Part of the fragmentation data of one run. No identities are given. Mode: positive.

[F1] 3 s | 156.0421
MZ <- c(156.0421, 72.9374, 113.9639, 131.9741, 74.0967, 132.9592, 90.9476, 73.9376, 58.0071)
intensity <- c(1000, 294, 276, 211, 121, 67, 59, 49, 41)

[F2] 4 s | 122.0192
MZ <- c(122.0191, 97.0076, 116.9661, 72.9374, 90.9476, 80.9451, 78.9972, 99.0034, 62.9293, 55.9349, 66.9541, 57.9515)
intensity <- c(1000, 223, 131, 106, 63, 30, 24, 23, 16, 16, 13, 10)

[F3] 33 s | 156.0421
MZ <- c(156.0422, 113.9637, 72.9374, 74.0968, 130.0629, 131.9740, 90.9478, 115.9643, 114.9662, 132.9586)
intensity <- c(1000, 254, 240, 201, 85, 76, 67, 56, 54, 44)

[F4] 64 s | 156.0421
MZ <- c(156.0422, 72.9373, 113.9636, 74.0967, 115.9639, 130.0632, 74.9383, 114.9660, 90.9474, 59.9646, 53.9895)
intensity <- c(1000, 213, 178, 155, 65, 53, 50, 49, 40, 30, 26)

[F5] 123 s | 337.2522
MZ <- c(209.1326, 227.1431, 337.2504, 319.2415, 91.9110, 223.1463, 210.1354)
intensity <- c(1000, 643, 613, 433, 98, 88, 81)

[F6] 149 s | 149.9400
MZ <- c(121.0282, 90.9035, 121.1004, 65.0389, 149.9405)
intensity <- c(1000, 376, 352, 293, 237)

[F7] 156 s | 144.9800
MZ <- c(121.9661, 62.9294, 103.9555, 144.9822)
intensity <- c(1000, 188, 142, 35)

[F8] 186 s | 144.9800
MZ <- c(121.9661, 62.9294, 103.9556, 141.8378, 144.9816)
intensity <- c(1000, 152, 115, 23, 22)

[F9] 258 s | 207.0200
MZ <- c(115.9642, 133.9747, 184.0011, 165.9904, 65.0134)
intensity <- c(1000, 391, 122, 92, 56)

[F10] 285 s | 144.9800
MZ <- c(121.9661, 62.9294, 103.9555, 120.9648, 122.9644)
intensity <- c(1000, 198, 118, 75, 36)

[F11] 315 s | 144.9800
MZ <- c(121.9662, 62.9294, 103.9556, 120.9646)
intensity <- c(1000, 154, 102, 36)

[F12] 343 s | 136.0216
MZ <- c(136.0215, 94.0651, 109.0765, 95.0605, 124.0759, 54.0343, 118.0653)
intensity <- c(1000, 34, 31, 28, 27, 25, 22)

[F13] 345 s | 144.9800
MZ <- c(121.9662, 62.9295, 103.9556, 144.9821)
intensity <- c(1000, 198, 147, 34)

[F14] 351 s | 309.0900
MZ <- c(268.0620, 227.0354, 309.0890, 138.9927, 229.0147, 228.0196, 64.9217, 224.9554, 90.9768, 124.0873, 101.9908, 83.0273, 66.0908)
intensity <- c(1000, 138, 72, 61, 59, 58, 41, 38, 36, 34, 31, 30, 28)

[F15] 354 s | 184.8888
MZ <- c(184.8887, 120.9649, 118.9677, 119.9686, 183.1178, 128.9430, 67.0496, 123.1172, 139.0518, 54.0158, 107.9473, 60.0615)
intensity <- c(1000, 519, 135, 104, 84, 83, 82, 78, 77, 75, 74, 72)

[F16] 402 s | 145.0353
MZ <- c(122.0193, 121.9662, 97.0076, 84.9599)
intensity <- c(1000, 148, 112, 79)

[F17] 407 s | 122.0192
MZ <- c(122.0193, 97.0077, 72.9375, 90.9476, 116.9662, 62.9294, 99.0033, 78.9970, 104.0084, 80.9450, 108.9582, 55.9349, 113.9637, 116.9009)
intensity <- c(1000, 261, 234, 85, 82, 52, 42, 36, 30, 19, 15, 14, 13, 9)

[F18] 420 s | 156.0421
MZ <- c(156.0421, 113.9637, 72.9374, 74.0967, 131.9743, 90.9479, 130.0631, 115.9640, 114.9652, 102.9480, 88.9183, 97.1158)
intensity <- c(1000, 356, 302, 259, 209, 107, 106, 86, 76, 54, 45, 43)

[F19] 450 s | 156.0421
MZ <- c(156.0422, 113.9635, 72.9375, 74.0967, 131.9742, 90.9479, 130.0629, 148.8645, 67.9106, 53.9812)
intensity <- c(1000, 487, 375, 189, 101, 82, 68, 49, 41, 33)

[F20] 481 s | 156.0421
MZ <- c(156.0420, 72.9373, 113.9637, 74.0967, 131.9743, 90.9474, 132.9581, 71.0588)
intensity <- c(1000, 217, 200, 89, 83, 65, 63, 38)

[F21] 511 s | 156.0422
MZ <- c(156.0421, 72.9375, 113.9635, 74.0968, 131.9744, 130.0632, 115.9639, 90.9478, 114.9675, 145.0730, 97.1162)
intensity <- c(1000, 239, 202, 159, 82, 72, 67, 47, 46, 38, 36)

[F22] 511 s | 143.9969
MZ <- c(84.9598, 122.0191, 102.9703, 120.0234, 97.0075, 120.9810, 102.0126)
intensity <- c(1000, 353, 220, 192, 81, 48, 24)

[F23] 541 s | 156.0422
MZ <- c(156.0422, 72.9374, 113.9639, 74.0967, 131.9744, 114.9662, 90.9477, 115.9647, 73.9380, 105.8600, 74.9378)
intensity <- c(1000, 316, 244, 185, 170, 50, 48, 43, 42, 40, 39)

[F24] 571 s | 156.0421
MZ <- c(156.0422, 113.9636, 72.9374, 131.9739, 74.0967, 130.0631, 115.9639, 91.0995, 114.9679, 92.0336)
intensity <- c(1000, 260, 206, 185, 167, 77, 47, 38, 38, 37)

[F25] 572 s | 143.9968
MZ <- c(84.9598, 122.0192, 120.0236, 102.9702, 97.0078, 120.9804, 121.0271, 135.0747)
intensity <- c(1000, 442, 193, 179, 77, 28, 25, 22)

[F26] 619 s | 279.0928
MZ <- c(279.0931, 219.0569, 81.0703, 69.0700, 64.9777)
intensity <- c(1000, 222, 56, 40, 31)

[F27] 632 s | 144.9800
MZ <- c(121.9662, 62.9295, 103.9555, 144.9824)
intensity <- c(1000, 177, 138, 31)

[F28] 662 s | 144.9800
MZ <- c(121.9661, 62.9294, 103.9554, 144.9829)
intensity <- c(1000, 208, 145, 28)

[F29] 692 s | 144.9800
MZ <- c(121.9661, 62.9294, 103.9556, 83.8725, 80.0373, 54.9541)
intensity <- c(1000, 236, 154, 27, 23, 22)

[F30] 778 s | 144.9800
MZ <- c(121.9661, 62.9294, 103.9555)
intensity <- c(1000, 184, 145)

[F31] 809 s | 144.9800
MZ <- c(121.9662, 62.9295, 103.9556, 144.9826)
intensity <- c(1000, 208, 141, 28)

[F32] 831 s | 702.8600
MZ <- c(226.9517, 90.9767, 158.9641, 362.9253, 401.4623, 389.6651, 194.8422, 119.0943)
intensity <- c(1000, 576, 501, 67, 47, 46, 45, 40)

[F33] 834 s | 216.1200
MZ <- c(80.9480, 151.9383, 133.9280, 90.9767, 175.0977, 134.0717, 92.9003, 103.9332, 117.8361)
intensity <- c(1000, 649, 480, 298, 176, 121, 95, 77, 73)

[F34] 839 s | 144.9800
MZ <- c(121.9662, 62.9295, 103.9556, 144.9822)
intensity <- c(1000, 211, 144, 32)

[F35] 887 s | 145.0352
MZ <- c(122.0192, 121.9662, 84.9596, 97.0075, 104.0086)
intensity <- c(1000, 122, 120, 72, 21)

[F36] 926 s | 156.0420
MZ <- c(156.0419, 72.9375, 113.9638, 74.0966, 90.9477, 131.9740, 132.9761, 114.9664, 84.9378, 125.1425, 102.9484)
intensity <- c(1000, 375, 373, 272, 105, 103, 56, 53, 51, 48, 47)

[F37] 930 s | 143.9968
MZ <- c(84.9597, 122.0192, 102.9702, 120.0238, 97.0075, 121.9663, 120.9808)
intensity <- c(1000, 416, 216, 159, 69, 38, 24)

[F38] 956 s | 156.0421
MZ <- c(156.0419, 113.9641, 72.9373, 74.0968, 90.9479, 114.9649, 130.0622, 131.9745, 137.0253, 115.9644, 132.9771, 117.9087, 73.9863)
intensity <- c(1000, 345, 311, 229, 86, 68, 67, 66, 47, 46, 44, 42, 41)

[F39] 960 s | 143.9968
MZ <- c(84.9598, 122.0192, 102.9703, 120.0234, 120.9810, 97.0078)
intensity <- c(1000, 449, 187, 155, 103, 79)

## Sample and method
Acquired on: Q Exactive
Run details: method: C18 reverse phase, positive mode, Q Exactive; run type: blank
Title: ONR Primary - Stool
